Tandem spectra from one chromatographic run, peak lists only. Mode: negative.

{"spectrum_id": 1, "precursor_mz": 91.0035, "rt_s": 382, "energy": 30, "masses": [44.9981], "heights": [100]}

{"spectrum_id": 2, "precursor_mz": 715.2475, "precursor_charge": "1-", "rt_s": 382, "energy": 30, "masses": [100.9334, 255.2325, 256.2354, 279.2323, 379.1571, 525.4629, 615.5003, 668.6196, 679.5661, 697.5771], "heights": [23, 100, 13, 33, 15, 18, 15, 27, 15, 24]}

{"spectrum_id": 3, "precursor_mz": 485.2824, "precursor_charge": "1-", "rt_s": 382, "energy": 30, "masses": [53.9212, 100.9334, 116.9283, 203.8764, 485.2817], "heights": [4, 9, 8, 1, 100]}

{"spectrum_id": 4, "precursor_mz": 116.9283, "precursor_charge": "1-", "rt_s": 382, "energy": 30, "masses": [99.9256, 116.9284], "heights": [2, 100]}

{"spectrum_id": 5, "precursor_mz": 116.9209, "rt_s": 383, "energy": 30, "masses": [99.9256], "heights": [100]}

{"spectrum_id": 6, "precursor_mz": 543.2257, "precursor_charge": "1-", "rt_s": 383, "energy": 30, "masses": [100.9334, 116.9283, 126.9486, 154.9445, 170.9391, 184.9542, 198.9340, 256.9388, 377.2139, 481.2276], "heights": [16, 100, 12, 12, 10, 20, 14, 9, 6, 9]}

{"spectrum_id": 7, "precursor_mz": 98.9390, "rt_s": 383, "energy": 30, "masses": [97.9312, 98.9389], "heights": [1, 100]}

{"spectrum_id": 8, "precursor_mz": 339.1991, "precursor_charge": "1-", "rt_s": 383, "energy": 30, "masses": [58.0610, 58.9501, 163.1139, 339.1987], "heights": [1, 1, 1, 100]}

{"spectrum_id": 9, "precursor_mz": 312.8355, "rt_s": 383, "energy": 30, "masses": [74.0247, 100.9334, 144.9232, 200.8589, 268.2638], "heights": [100, 49, 21, 9, 10]}

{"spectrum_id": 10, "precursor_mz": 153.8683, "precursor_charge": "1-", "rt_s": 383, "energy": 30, "masses": [153.8683], "heights": [100]}

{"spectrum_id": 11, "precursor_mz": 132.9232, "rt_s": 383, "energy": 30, "masses": [100.9334, 115.9204, 116.9203, 132.9230], "heights": [22, 100, 3, 43]}

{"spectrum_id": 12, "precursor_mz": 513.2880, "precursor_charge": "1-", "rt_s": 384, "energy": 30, "masses": [57.0330, 100.9335, 180.0658, 314.1139, 393.1942, 444.3151, 444.4858, 445.3133, 513.2877], "heights": [4, 1, 1, 1, 1, 1, 1, 2, 100]}

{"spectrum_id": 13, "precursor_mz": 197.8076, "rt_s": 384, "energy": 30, "masses": [160.8418, 162.8388, 197.8076], "heights": [23, 63, 100]}

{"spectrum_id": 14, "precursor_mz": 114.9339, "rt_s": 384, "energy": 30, "masses": [97.9312, 99.9257, 114.9339], "heights": [2, 13, 100]}

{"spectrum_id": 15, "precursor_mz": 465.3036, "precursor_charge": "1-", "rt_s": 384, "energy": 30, "masses": [96.9600, 465.3030], "heights": [8, 100]}

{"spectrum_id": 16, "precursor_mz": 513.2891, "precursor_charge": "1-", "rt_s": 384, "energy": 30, "masses": [57.0294, 57.0331, 64.9640, 96.9601, 100.9336, 130.9838, 248.2103, 445.3124, 477.3517, 513.2875], "heights": [1, 4, 1, 1, 2, 1, 1, 2, 1, 100]}

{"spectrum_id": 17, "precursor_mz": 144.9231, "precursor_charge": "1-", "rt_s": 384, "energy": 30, "masses": [100.9333], "heights": [100]}

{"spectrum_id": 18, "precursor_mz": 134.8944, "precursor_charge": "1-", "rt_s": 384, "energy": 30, "masses": [134.8676, 134.8943, 134.9215], "heights": [2, 100, 1]}

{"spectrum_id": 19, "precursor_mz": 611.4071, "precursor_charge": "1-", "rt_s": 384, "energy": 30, "masses": [100.9331, 116.9283, 144.9231, 200.1237, 331.2625, 465.3044, 564.5325], "heights": [30, 35, 37, 20, 18, 100, 28]}

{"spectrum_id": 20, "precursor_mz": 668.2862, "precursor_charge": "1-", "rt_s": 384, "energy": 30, "masses": [100.9334, 101.9333, 116.9283, 144.9231], "heights": [100, 2, 6, 58]}

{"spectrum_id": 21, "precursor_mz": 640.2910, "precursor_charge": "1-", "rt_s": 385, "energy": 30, "masses": [116.9283, 640.2998], "heights": [100, 2]}

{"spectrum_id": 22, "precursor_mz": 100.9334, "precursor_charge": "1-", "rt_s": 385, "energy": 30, "masses": [99.9257, 100.9333], "heights": [1, 100]}

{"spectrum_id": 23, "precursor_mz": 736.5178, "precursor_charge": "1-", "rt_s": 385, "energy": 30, "masses": [100.9329, 144.9230, 279.2317, 687.5434, 700.2996, 736.5172], "heights": [1, 1, 1, 1, 1, 100]}

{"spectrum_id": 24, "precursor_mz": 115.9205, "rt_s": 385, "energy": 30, "masses": [99.9257, 115.9204], "heights": [3, 100]}

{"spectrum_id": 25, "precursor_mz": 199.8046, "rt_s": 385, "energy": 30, "masses": [99.9257, 162.8388, 164.8359, 199.8047], "heights": [3, 50, 44, 100]}

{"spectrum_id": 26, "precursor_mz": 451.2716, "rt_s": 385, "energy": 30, "masses": [275.1499, 393.1945, 405.2635, 433.2620, 434.2640], "heights": [7, 20, 8, 100, 5]}

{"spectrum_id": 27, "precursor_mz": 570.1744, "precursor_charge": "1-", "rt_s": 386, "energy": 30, "masses": [134.8949, 224.0690, 225.0732, 283.2636, 284.2670, 285.2699, 434.2727, 508.3416, 509.3431, 510.3452], "heights": [3, 10, 5, 60, 100, 13, 3, 5, 42, 12]}

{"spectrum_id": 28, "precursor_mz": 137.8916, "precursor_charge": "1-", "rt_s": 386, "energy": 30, "masses": [52.9273, 93.0344, 137.8915], "heights": [1, 1, 100]}

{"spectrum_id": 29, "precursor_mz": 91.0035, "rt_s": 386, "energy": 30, "masses": [44.9981], "heights": [100]}

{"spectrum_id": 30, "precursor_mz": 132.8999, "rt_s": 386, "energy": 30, "masses": [100.9334, 115.9205, 116.9204, 132.9002], "heights": [23, 100, 2, 28]}

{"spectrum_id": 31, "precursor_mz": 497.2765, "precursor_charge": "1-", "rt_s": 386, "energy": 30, "masses": [61.9882, 100.9335, 152.9950, 269.2494, 283.2632, 393.1948, 433.1911, 433.2621, 434.2669, 479.2756], "heights": [39, 23, 8, 23, 12, 17, 8, 100, 11, 7]}

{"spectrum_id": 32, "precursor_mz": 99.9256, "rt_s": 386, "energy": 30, "masses": [83.9308, 99.9256], "heights": [2, 100]}

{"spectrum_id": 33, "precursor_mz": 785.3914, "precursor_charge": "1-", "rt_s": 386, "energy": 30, "masses": [116.9283, 134.8944], "heights": [5, 100]}

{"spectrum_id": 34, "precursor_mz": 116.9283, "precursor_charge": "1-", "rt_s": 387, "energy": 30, "masses": [99.9257, 116.9284], "heights": [1, 100]}

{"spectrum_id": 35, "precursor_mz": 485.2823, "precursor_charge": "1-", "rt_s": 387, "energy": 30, "masses": [53.9212, 95.9578, 100.9334, 116.9283, 485.2817], "heights": [4, 1, 9, 7, 100]}

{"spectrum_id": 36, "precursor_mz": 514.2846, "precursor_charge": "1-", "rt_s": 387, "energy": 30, "masses": [61.9883, 62.9110, 96.9595, 100.9335, 101.9333, 217.9786, 514.2866], "heights": [2, 1, 1, 2, 1, 1, 100]}

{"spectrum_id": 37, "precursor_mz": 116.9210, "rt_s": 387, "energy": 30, "masses": [99.9258], "heights": [100]}

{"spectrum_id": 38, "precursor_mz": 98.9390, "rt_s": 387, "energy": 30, "masses": [97.9311, 98.9389], "heights": [1, 100]}

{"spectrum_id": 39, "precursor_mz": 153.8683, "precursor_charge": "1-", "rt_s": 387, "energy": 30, "masses": [153.8683], "heights": [100]}

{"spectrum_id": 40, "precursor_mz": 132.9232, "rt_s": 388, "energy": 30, "masses": [100.9334, 115.9204, 116.9202, 132.9230], "heights": [22, 100, 2, 43]}

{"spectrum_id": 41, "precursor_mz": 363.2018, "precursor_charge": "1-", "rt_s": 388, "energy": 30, "masses": [112.9968, 116.9281, 180.8900, 284.2513, 301.8185, 301.8692, 317.1971, 318.1992], "heights": [4, 4, 11, 4, 4, 4, 9, 100]}

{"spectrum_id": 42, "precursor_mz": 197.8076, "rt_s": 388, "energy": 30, "masses": [160.8417, 162.8388, 197.8075], "heights": [24, 66, 100]}

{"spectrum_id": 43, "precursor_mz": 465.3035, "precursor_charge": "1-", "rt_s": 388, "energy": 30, "masses": [96.9600, 465.3030], "heights": [8, 100]}

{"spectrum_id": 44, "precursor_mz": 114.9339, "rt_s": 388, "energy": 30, "masses": [41.9985, 97.9309, 99.9256, 114.9338], "heights": [1, 1, 11, 100]}

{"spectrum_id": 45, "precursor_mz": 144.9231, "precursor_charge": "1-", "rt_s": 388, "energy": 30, "masses": [100.9334, 101.9336], "heights": [100, 2]}

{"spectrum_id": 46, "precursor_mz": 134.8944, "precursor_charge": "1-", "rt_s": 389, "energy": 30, "masses": [134.8663, 134.8943, 134.9217], "heights": [2, 100, 1]}

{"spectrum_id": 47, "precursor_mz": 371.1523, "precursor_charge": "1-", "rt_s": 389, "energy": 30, "masses": [100.9334, 327.1618], "heights": [100, 2]}

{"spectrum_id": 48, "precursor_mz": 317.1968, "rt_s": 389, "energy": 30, "masses": [80.9651, 116.9282, 117.9283, 216.8541, 233.1039, 259.1187, 299.7755, 300.7737, 301.1650, 317.1968], "heights": [1, 12, 2, 3, 7, 18, 3, 1, 4, 100]}

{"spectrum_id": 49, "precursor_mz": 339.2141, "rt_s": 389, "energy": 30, "masses": [74.0246, 225.2220, 271.2272], "heights": [5, 3, 100]}

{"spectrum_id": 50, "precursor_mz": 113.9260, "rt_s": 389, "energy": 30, "masses": [44.9982, 46.0016, 97.9313, 113.9260], "heights": [1, 1, 3, 100]}

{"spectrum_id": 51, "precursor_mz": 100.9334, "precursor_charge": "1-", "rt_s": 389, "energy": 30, "masses": [99.9256, 100.9333], "heights": [1, 100]}

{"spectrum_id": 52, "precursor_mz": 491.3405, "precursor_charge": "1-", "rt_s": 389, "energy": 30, "masses": [433.2612, 434.2638], "heights": [100, 6]}

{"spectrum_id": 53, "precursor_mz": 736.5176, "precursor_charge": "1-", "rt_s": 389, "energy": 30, "masses": [100.9334, 687.5455, 700.2834, 736.5172], "heights": [1, 1, 1, 100]}

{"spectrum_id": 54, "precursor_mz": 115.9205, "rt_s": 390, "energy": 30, "masses": [99.9256, 115.9204], "heights": [3, 100]}

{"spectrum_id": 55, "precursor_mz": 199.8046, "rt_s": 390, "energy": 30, "masses": [70.8997, 99.9256, 127.1488, 162.8388, 164.8358, 199.8046], "heights": [2, 8, 2, 42, 45, 100]}

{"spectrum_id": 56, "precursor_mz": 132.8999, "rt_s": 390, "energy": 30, "masses": [100.9334, 115.9204, 116.9203, 132.9001], "heights": [23, 100, 3, 34]}

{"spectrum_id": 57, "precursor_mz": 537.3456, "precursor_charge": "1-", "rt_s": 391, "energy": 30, "masses": [61.9883, 96.9601, 100.9335, 116.9292, 127.9245, 340.3277, 433.2618, 434.2638, 455.3127, 474.2939], "heights": [73, 11, 10, 8, 7, 11, 100, 9, 12, 8]}

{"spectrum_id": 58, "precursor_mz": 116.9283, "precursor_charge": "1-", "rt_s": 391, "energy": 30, "masses": [99.9256, 116.9284], "heights": [2, 100]}

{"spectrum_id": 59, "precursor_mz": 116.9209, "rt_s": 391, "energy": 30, "masses": [99.9257], "heights": [100]}

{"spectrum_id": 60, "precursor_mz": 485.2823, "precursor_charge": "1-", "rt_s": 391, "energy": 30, "masses": [53.9212, 100.9334, 116.9282, 206.2446, 434.2787, 485.2818], "heights": [3, 5, 6, 1, 1, 100]}

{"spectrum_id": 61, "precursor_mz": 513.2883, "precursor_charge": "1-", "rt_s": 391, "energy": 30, "masses": [57.0331, 61.0045, 96.9606, 100.9335, 164.0715, 281.1949, 475.3022, 513.2874], "heights": [4, 1, 1, 2, 2, 1, 2, 100]}

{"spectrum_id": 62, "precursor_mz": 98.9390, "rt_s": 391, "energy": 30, "masses": [97.9312, 98.9389], "heights": [1, 100]}

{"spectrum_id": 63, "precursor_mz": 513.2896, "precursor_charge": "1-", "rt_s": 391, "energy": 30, "masses": [57.0331, 96.9598, 100.9335, 164.0712, 173.9451, 200.2136, 513.2873], "heights": [4, 1, 3, 1, 1, 1, 100]}

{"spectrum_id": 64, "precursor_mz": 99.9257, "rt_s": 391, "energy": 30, "masses": [75.0447, 83.9314, 99.9256], "heights": [1, 2, 100]}

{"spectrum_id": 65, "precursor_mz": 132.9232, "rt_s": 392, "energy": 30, "masses": [100.9333, 115.9204, 116.9202, 132.9229], "heights": [22, 100, 3, 43]}

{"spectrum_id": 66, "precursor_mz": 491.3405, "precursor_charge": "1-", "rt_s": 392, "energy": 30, "masses": [96.9600, 434.2639, 435.2618, 436.2623], "heights": [2, 20, 100, 3]}

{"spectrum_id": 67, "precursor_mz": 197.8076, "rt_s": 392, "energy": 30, "masses": [160.8418, 162.8388, 197.8075], "heights": [22, 62, 100]}

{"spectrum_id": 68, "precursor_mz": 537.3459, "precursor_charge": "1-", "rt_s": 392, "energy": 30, "masses": [61.9883, 80.9652, 125.8735, 160.8414, 213.0953, 217.0914, 281.0514, 351.2551, 433.2638, 434.2641], "heights": [26, 21, 33, 54, 30, 28, 27, 26, 24, 100]}

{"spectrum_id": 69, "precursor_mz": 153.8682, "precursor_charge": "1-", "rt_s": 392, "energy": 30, "masses": [153.8683], "heights": [100]}

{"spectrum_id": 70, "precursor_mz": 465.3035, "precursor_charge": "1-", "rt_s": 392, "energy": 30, "masses": [96.9599, 465.3027], "heights": [8, 100]}

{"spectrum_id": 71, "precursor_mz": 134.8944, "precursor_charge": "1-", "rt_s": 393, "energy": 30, "masses": [134.8663, 134.8943, 134.9218], "heights": [2, 100, 1]}

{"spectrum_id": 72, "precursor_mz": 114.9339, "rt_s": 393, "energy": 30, "masses": [97.9310, 99.9257, 114.9338], "heights": [2, 13, 100]}

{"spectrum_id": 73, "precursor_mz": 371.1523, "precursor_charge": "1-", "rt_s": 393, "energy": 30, "masses": [100.9334], "heights": [100]}

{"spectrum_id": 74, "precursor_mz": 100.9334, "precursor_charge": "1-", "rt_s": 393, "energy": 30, "masses": [99.9256, 100.9333], "heights": [1, 100]}

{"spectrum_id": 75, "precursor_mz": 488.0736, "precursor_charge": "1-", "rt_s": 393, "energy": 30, "masses": [125.8734, 160.8418, 453.1041, 488.0733], "heights": [3, 100, 6, 56]}

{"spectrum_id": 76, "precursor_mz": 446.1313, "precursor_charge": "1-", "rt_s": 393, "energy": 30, "masses": [103.9125, 116.0715, 118.8995, 119.9076, 123.0451, 135.9020, 161.9175, 378.3007, 410.1574, 446.1322], "heights": [5, 3, 100, 19, 4, 4, 2, 14, 4, 3]}

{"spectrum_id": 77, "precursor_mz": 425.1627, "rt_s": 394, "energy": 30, "masses": [82.9442, 97.9312, 98.9389, 114.9338, 124.9545, 156.9450, 218.9963, 237.0062, 389.1410, 425.1624], "heights": [8, 64, 100, 31, 10, 4, 4, 6, 5, 14]}

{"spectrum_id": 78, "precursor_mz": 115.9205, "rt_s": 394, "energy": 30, "masses": [99.9257, 115.9204], "heights": [2, 100]}

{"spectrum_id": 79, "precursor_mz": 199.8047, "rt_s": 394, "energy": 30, "masses": [99.9255, 162.8388, 164.8357, 199.8045], "heights": [6, 47, 44, 100]}

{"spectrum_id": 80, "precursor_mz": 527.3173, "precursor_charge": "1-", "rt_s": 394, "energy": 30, "masses": [80.9652, 96.9393, 100.9335, 116.9284, 160.8423, 184.8629, 199.8506, 433.1907, 433.2624, 527.3181], "heights": [8, 5, 12, 11, 10, 7, 38, 7, 100, 27]}

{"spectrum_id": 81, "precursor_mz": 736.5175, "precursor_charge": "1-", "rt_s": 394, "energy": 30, "masses": [100.9334, 279.2328, 407.2794, 408.2796, 687.5466, 736.5172], "heights": [1, 1, 1, 1, 1, 100]}

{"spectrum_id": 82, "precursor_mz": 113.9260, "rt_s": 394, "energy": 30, "masses": [44.9981, 97.9312, 113.9259], "heights": [1, 3, 100]}

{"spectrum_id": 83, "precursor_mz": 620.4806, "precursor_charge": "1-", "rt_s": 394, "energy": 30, "masses": [113.0240, 116.9286, 198.2551], "heights": [67, 100, 47]}

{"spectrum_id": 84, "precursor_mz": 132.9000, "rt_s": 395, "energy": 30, "masses": [100.9334, 115.9204, 116.9204, 132.9001], "heights": [23, 100, 3, 28]}

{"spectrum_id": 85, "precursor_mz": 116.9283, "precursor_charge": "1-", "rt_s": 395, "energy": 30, "masses": [99.9255, 116.9284], "heights": [2, 100]}

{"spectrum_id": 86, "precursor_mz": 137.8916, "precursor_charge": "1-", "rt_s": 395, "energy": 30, "masses": [93.0342, 94.9703, 99.9255, 137.8915], "heights": [1, 1, 1, 100]}

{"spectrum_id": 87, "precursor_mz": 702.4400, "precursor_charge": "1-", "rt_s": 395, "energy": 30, "masses": [116.9283, 117.9286, 655.6038, 656.6136], "heights": [100, 2, 11, 3]}

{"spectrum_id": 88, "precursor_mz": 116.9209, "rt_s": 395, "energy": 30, "masses": [99.9257], "heights": [100]}

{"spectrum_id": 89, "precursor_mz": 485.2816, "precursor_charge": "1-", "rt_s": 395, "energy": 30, "masses": [53.9213, 100.9334, 116.9285, 164.0719, 182.0588, 226.8141, 449.2176, 450.2981, 470.2643, 485.2819], "heights": [4, 3, 3, 2, 1, 1, 1, 1, 1, 100]}

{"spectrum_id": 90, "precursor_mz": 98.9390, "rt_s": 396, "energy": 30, "masses": [97.9310, 98.9069, 98.9389], "heights": [1, 1, 100]}

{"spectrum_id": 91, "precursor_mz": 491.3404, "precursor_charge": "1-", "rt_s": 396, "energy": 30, "masses": [433.2632, 434.2643, 435.2615, 436.2627], "heights": [2, 22, 100, 3]}

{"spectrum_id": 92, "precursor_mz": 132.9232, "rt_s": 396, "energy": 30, "masses": [100.9334, 115.9204, 116.9204, 132.9230], "heights": [22, 100, 3, 43]}

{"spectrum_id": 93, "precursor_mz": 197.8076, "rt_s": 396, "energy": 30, "masses": [160.8418, 162.8388, 197.8076], "heights": [23, 64, 100]}

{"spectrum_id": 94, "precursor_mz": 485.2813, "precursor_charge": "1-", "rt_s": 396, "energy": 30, "masses": [54.0326, 58.0298, 65.9196, 91.0552, 100.9337, 147.0458, 164.0713, 450.2997, 451.3041, 485.2816], "heights": [4, 5, 2, 3, 3, 5, 51, 100, 3, 30]}

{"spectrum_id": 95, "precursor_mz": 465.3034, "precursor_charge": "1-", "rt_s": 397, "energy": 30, "masses": [96.9599, 465.3028], "heights": [8, 100]}

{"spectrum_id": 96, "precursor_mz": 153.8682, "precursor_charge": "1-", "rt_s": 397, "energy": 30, "masses": [56.0769, 81.0114, 153.8684], "heights": [1, 1, 100]}

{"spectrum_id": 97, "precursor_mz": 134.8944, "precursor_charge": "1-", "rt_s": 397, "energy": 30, "masses": [134.8677, 134.8943, 134.9217], "heights": [2, 100, 1]}

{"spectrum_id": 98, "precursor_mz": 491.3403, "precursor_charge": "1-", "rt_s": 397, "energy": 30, "masses": [434.2639, 435.2612, 436.2628], "heights": [21, 100, 3]}

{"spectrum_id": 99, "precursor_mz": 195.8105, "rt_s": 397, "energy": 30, "masses": [128.0100, 160.8418, 195.8106], "heights": [7, 85, 100]}

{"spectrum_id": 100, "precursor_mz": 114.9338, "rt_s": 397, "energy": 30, "masses": [41.9986, 97.9314, 99.9256, 114.9339], "heights": [1, 1, 14, 100]}

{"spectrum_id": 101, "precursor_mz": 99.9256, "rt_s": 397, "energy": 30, "masses": [83.9315, 99.9256], "heights": [2, 100]}

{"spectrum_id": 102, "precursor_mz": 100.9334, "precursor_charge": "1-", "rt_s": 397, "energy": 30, "masses": [99.9256, 100.9334], "heights": [1, 100]}

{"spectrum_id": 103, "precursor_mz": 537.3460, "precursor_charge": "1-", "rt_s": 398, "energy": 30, "masses": [80.9654, 129.1284, 213.0942, 217.0900, 255.2336, 281.0516, 351.2527, 415.1966, 434.2645, 435.2623], "heights": [19, 9, 31, 17, 10, 21, 27, 8, 31, 100]}

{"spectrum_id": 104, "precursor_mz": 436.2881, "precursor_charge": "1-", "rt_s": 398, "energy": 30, "masses": [148.0435, 330.2792, 344.2953, 388.2845, 436.2856], "heights": [77, 12, 13, 36, 100]}

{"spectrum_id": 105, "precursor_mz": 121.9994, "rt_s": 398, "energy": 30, "masses": [41.9985, 88.0870, 121.9993], "heights": [100, 6, 54]}

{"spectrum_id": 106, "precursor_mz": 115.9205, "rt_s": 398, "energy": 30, "masses": [99.9257, 115.9204], "heights": [3, 100]}

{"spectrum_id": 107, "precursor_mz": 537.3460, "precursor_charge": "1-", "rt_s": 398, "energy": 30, "masses": [80.9651, 116.9286, 213.0954, 217.0902, 255.2316, 281.0507, 351.2526, 434.2643, 435.2617, 496.2297], "heights": [18, 6, 25, 15, 6, 18, 19, 21, 100, 6]}

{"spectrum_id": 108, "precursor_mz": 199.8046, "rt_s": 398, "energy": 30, "masses": [99.9253, 100.9337, 162.8387, 164.8357, 199.8046], "heights": [8, 1, 54, 44, 100]}

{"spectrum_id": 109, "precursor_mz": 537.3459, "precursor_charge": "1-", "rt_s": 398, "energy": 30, "masses": [80.9653, 100.9330, 129.1282, 213.0957, 217.0905, 255.2343, 281.0518, 351.2532, 434.2654, 435.2629], "heights": [19, 8, 17, 25, 24, 9, 30, 20, 25, 100]}

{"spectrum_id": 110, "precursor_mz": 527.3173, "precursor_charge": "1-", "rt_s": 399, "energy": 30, "masses": [100.9334, 101.9337, 246.9668, 247.9716, 403.1762, 433.2620, 434.2654, 491.2066, 509.2170, 527.3151], "heights": [31, 10, 4, 4, 8, 100, 5, 5, 6, 10]}

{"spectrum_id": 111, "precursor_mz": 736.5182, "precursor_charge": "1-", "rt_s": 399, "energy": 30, "masses": [100.9333, 687.5432, 736.5167], "heights": [1, 1, 100]}

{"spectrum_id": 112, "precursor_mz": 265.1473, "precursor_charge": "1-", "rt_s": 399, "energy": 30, "masses": [96.9599, 265.1471], "heights": [9, 100]}

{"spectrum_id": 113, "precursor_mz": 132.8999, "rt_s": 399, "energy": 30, "masses": [100.9334, 115.9204, 116.9203, 132.9002], "heights": [23, 100, 3, 24]}

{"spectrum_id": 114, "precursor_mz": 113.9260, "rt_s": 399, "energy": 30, "masses": [44.9981, 46.0016, 97.9314, 113.9260], "heights": [1, 1, 3, 100]}

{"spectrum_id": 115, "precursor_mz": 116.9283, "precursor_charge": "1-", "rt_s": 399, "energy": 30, "masses": [99.9256, 116.9285], "heights": [2, 100]}

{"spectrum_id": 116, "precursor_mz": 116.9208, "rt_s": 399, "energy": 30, "masses": [99.9256], "heights": [100]}

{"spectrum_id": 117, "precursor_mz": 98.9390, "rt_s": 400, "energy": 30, "masses": [97.9313, 98.9389], "heights": [1, 100]}

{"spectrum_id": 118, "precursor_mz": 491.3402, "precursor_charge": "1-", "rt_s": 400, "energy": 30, "masses": [426.3000, 434.2640, 435.2611, 436.2626], "heights": [4, 20, 100, 3]}

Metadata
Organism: Mus musculus
Instrument: Thermo Orbitrap Exploris 120
Study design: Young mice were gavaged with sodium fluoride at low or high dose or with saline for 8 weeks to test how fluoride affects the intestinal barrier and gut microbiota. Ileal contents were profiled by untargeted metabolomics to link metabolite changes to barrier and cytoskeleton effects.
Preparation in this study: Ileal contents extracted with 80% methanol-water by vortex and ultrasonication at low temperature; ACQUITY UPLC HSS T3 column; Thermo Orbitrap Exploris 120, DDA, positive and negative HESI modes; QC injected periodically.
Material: ileal contents
Strain: C57BL/6J
Extract: 80% methanol-water
Time: 8 weeks
Treatment: saline control (gavage)
Dose: 0 mg/kg
Data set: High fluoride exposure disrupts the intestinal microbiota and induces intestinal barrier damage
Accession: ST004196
